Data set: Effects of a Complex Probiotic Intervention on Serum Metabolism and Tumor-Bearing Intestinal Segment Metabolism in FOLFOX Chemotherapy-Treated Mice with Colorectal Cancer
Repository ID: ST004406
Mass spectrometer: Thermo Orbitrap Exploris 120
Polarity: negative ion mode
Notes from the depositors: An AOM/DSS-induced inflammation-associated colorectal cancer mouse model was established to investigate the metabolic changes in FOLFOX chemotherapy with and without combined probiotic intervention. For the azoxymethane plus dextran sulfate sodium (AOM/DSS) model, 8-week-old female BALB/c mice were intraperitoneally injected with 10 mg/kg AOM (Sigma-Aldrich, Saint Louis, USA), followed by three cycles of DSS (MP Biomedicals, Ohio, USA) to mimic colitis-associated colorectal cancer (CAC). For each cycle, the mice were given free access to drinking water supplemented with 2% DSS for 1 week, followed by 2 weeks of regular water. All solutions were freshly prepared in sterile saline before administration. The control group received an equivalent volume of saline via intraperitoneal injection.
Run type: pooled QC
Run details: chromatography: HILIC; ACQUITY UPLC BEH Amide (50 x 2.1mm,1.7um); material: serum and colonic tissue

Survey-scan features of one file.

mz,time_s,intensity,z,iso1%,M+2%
792.577,140,2.4e4,-,-,-
109.040,141,2.3e5,-,-,-
145.014,141,1.6e5,-,-,-
252.978,141,7.5e4,-,-,-
410.200,141,6.4e4,-,-,-
315.974,141,5.7e4,-,-,-
337.956,141,4.7e4,-,-,-
194.045,141,4.6e4,-,-,-
357.135,141,3.6e4,-,-,-
241.144,141,2.5e4,-,-,-
260.088,141,2.3e4,-,-,-
308.088,141,2.2e4,-,-,-
171.138,141,2.1e4,-,-,-
175.036,141,2.0e4,-,-,-
230.996,141,1.5e6,1,10,5
277.073,141,2.4e5,1,12,-
353.929,141,7.2e4,-,-,-
276.077,141,5.8e4,-,-,-
268.952,141,5.2e4,-,-,-
172.957,141,3.6e4,-,-,-
172.097,141,2.1e4,-,-,-
197.118,141,2.0e4,-,-,-
842.589,141,2.0e4,-,-,-
269.175,142,3.6e5,1,18,-
686.329,142,9.9e4,-,-,-
267.159,142,8.8e4,-,-,-
223.170,142,7.1e4,-,-,-
617.272,142,5.4e4,-,-,-
227.103,142,4.8e4,-,-,-
186.088,142,4.0e4,-,-,-
141.016,143,1.5e6,-,-,-
215.032,143,8.7e5,-,-,-
217.029,143,2.7e5,-,-,-
662.329,143,8.1e4,-,-,-
412.216,143,4.2e4,-,-,-
530.278,143,3.6e4,-,-,-
147.066,143,2.5e4,-,-,-
325.201,143,2.0e4,-,-,-
257.175,144,2.7e5,1,17,-
295.154,144,5.2e4,-,-,-
